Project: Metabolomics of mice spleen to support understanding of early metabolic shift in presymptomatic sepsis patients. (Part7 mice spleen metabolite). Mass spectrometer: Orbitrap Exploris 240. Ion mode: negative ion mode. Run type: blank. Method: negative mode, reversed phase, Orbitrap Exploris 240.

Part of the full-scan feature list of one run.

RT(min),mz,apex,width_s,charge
14.18,544.819,4.0e4,19,-
14.18,276.896,3.1e4,12,-
14.19,218.868,3.3e4,9,-
14.19,342.825,2.9e4,17,-
14.19,602.765,2.5e4,8,-
14.19,535.808,2.4e4,6,-
14.19,116.907,2.3e4,7,-
14.20,261.881,3.0e4,13,-
14.20,344.864,2.9e4,11,-
14.20,157.881,2.7e4,6,-
14.21,147.942,3.7e4,20,-
14.21,100.953,3.2e4,7,-
14.21,452.923,3.1e4,5,-
14.22,248.922,3.5e4,20,-
14.22,208.977,3.1e4,12,-
14.22,333.865,2.8e4,7,-
14.23,527.808,3.2e4,5,-
14.23,230.905,3.0e4,11,-
14.25,302.874,3.9e4,21,-
14.25,123.911,3.2e4,11,-
14.25,350.858,2.9e4,5,-
14.26,168.836,3.5e4,26,-
14.26,294.880,3.2e4,11,-
14.26,778.711,3.2e4,7,-
14.26,203.074,2.7e4,3,-
14.27,146.884,4.3e4,39,-
14.27,251.915,3.6e4,24,-
14.28,285.853,5.7e4,8,-
14.28,271.874,4.5e4,51,-
14.28,201.866,4.1e4,5,-
14.28,385.163,3.7e4,5,-
14.28,284.878,3.5e4,23,-
14.28,186.934,3.4e4,4,-
14.28,147.935,3.3e4,10,-
14.28,455.786,2.9e4,8,-
14.28,260.902,2.8e4,4,-
14.29,297.925,4.5e4,44,-
14.29,519.778,4.1e4,24,-
14.29,131.944,4.0e4,36,-
14.29,197.939,3.2e4,5,-
14.29,673.706,2.7e4,4,-
14.29,330.826,2.7e4,6,-
14.30,257.920,3.6e4,18,-
14.31,199.887,3.7e4,14,-
14.31,667.705,2.9e4,5,-
14.31,290.890,2.6e4,7,-
14.32,418.846,3.5e4,4,-
14.32,236.879,3.5e4,6,-
14.32,217.872,3.3e4,34,-
14.32,166.920,2.7e4,7,-
14.33,182.902,4.2e4,44,-
14.33,154.974,3.8e4,40,-
14.33,539.825,3.1e4,9,-
14.33,535.807,2.5e4,7,-
14.34,414.851,3.3e4,5,-
14.34,187.098,3.1e4,8,-
14.34,678.796,3.1e4,16,-
14.34,214.926,2.7e4,9,-
14.36,624.755,4.5e4,47,-
14.36,181.907,3.7e4,11,-
14.36,155.897,3.4e4,12,-
14.36,147.939,2.4e4,3,-
14.37,223.901,9.4e4,3,-
14.37,417.849,3.6e4,26,-
14.37,591.763,3.0e4,4,-
14.37,292.883,2.9e4,12,-
14.38,304.915,6.3e4,3,-
14.38,598.854,3.9e4,9,-
14.38,136.872,3.6e4,24,-
14.38,195.855,3.6e4,14,-
14.38,451.808,3.4e4,35,-
14.38,318.798,3.2e4,8,-
14.38,466.796,3.0e4,5,-
14.39,582.881,5.0e4,10,-
14.39,294.880,4.3e4,9,-
14.39,407.879,2.9e4,11,-
14.40,191.946,3.5e4,13,-
14.40,542.180,3.3e4,8,-
14.40,199.894,2.6e4,4,-
14.41,446.103,7.4e4,12,-
14.41,186.934,3.9e4,21,-
14.41,159.893,3.6e4,5,-
14.41,290.937,2.5e4,3,-
14.42,452.181,5.5e4,11,-
14.42,471.200,3.6e4,7,-
14.42,217.872,3.4e4,20,-
14.42,261.881,2.8e4,14,-
14.42,660.710,2.7e4,4,-
14.43,445.239,6.4e4,13,-
14.43,402.867,5.0e4,121,-
14.43,528.201,3.3e4,5,-
14.43,398.887,2.9e4,20,-
14.43,533.809,2.8e4,5,-
14.43,308.864,2.5e4,6,-
14.44,201.867,6.2e4,8,-
14.44,131.944,3.9e4,10,-
14.44,174.952,3.8e4,14,-
14.44,220.945,3.8e4,5,-
14.44,235.827,3.7e4,8,-
14.44,330.899,3.1e4,15,-
14.45,456.132,9.1e4,12,-
14.45,487.170,7.7e4,13,-
14.45,444.106,6.6e4,18,-
14.45,473.191,6.3e4,15,-
14.45,550.800,4.0e4,8,-
14.45,246.908,4.0e4,32,-
14.45,404.954,3.9e4,22,-
14.45,410.198,3.8e4,7,-
14.45,350.858,3.7e4,9,-
14.45,231.924,3.5e4,41,-
14.45,177.952,2.8e4,7,-
14.47,470.198,9.2e4,11,-
14.47,102.934,8.5e4,5,-
14.47,575.125,7.1e4,16,-
14.47,440.156,5.1e4,18,-
14.47,327.831,4.6e4,32,-
14.47,497.156,4.2e4,14,-
14.47,565.096,4.1e4,3,-
14.47,340.203,3.5e4,9,-
14.47,553.876,3.5e4,8,-
14.47,306.908,3.2e4,8,-
14.47,556.720,2.9e4,7,-
14.48,218.952,4.5e4,11,-
14.48,328.890,3.1e4,13,-
14.48,290.890,2.6e4,11,-
14.49,503.156,9.3e4,13,-
14.49,501.155,6.9e4,14,-
14.49,712.459,5.6e4,11,-
14.49,633.166,5.2e4,12,-
14.49,463.162,3.6e4,11,-
14.49,535.807,3.4e4,3,-
14.49,561.865,2.9e4,16,-
14.49,117.000,2.9e4,5,-
14.50,505.158,4.7e4,12,-
14.50,171.947,4.6e4,26,-
14.50,101.981,4.4e4,53,-
14.50,474.781,3.3e4,23,-
14.51,309.857,4.9e4,14,-
14.51,455.138,4.3e4,8,-
14.51,166.994,3.8e4,20,-
14.51,452.923,3.3e4,23,-
14.51,778.711,3.3e4,5,-
14.51,181.907,2.8e4,4,-
14.52,500.156,5.0e4,16,-
14.52,502.157,4.8e4,16,-
14.52,463.890,4.7e4,9,-
14.52,598.854,3.8e4,22,-
14.52,418.846,3.3e4,9,-
14.52,157.881,2.7e4,7,-
14.53,617.768,3.8e4,4,-
14.53,611.717,3.2e4,7,-
14.53,517.779,2.5e4,17,-
14.54,102.934,7.9e4,11,-
14.54,233.890,4.0e4,24,-
14.54,557.871,3.4e4,21,-
14.54,527.808,3.0e4,7,-
14.54,266.896,3.0e4,5,-
14.54,152.978,2.5e4,6,-
14.55,251.938,4.0e4,16,-
14.55,624.707,3.2e4,17,-
14.55,455.787,3.2e4,10,-
14.55,343.893,3.2e4,7,-
14.55,433.871,3.0e4,7,-
14.55,157.863,2.8e4,9,-
14.56,199.887,3.8e4,14,-
14.56,468.816,3.8e4,13,-
14.56,306.908,3.6e4,6,-
14.56,270.971,3.6e4,9,-
14.56,172.830,3.4e4,33,-
14.57,550.799,3.4e4,5,-
14.57,302.874,3.4e4,3,-
14.57,146.884,3.1e4,10,-
14.57,722.794,2.7e4,8,-
14.57,262.858,2.5e4,6,-
14.57,344.864,2.2e4,3,-
14.59,417.849,3.7e4,5,-
14.59,202.929,3.4e4,11,-
14.60,178.949,3.5e4,8,-
14.60,289.895,3.1e4,13,-
14.60,128.871,3.1e4,14,-
14.60,535.808,3.0e4,3,-
14.61,339.807,4.3e4,16,-
14.61,619.767,4.0e4,20,-
14.61,327.831,3.7e4,12,-
14.61,325.907,3.1e4,3,-
14.61,147.942,2.7e4,8,-
14.62,186.114,3.1e4,11,-
14.62,538.801,3.0e4,12,-
14.62,778.711,2.9e4,5,-
14.63,224.909,3.3e4,13,-
14.63,177.952,2.8e4,4,-
14.63,482.811,2.3e4,5,-
14.64,305.870,4.5e4,113,-
14.64,519.778,4.2e4,7,-
14.64,468.816,3.4e4,8,-
14.64,251.915,2.7e4,7,-
14.64,217.859,2.6e4,9,-
14.64,494.816,2.3e4,3,-
14.65,209.919,3.9e4,7,-
14.65,155.897,3.5e4,11,-
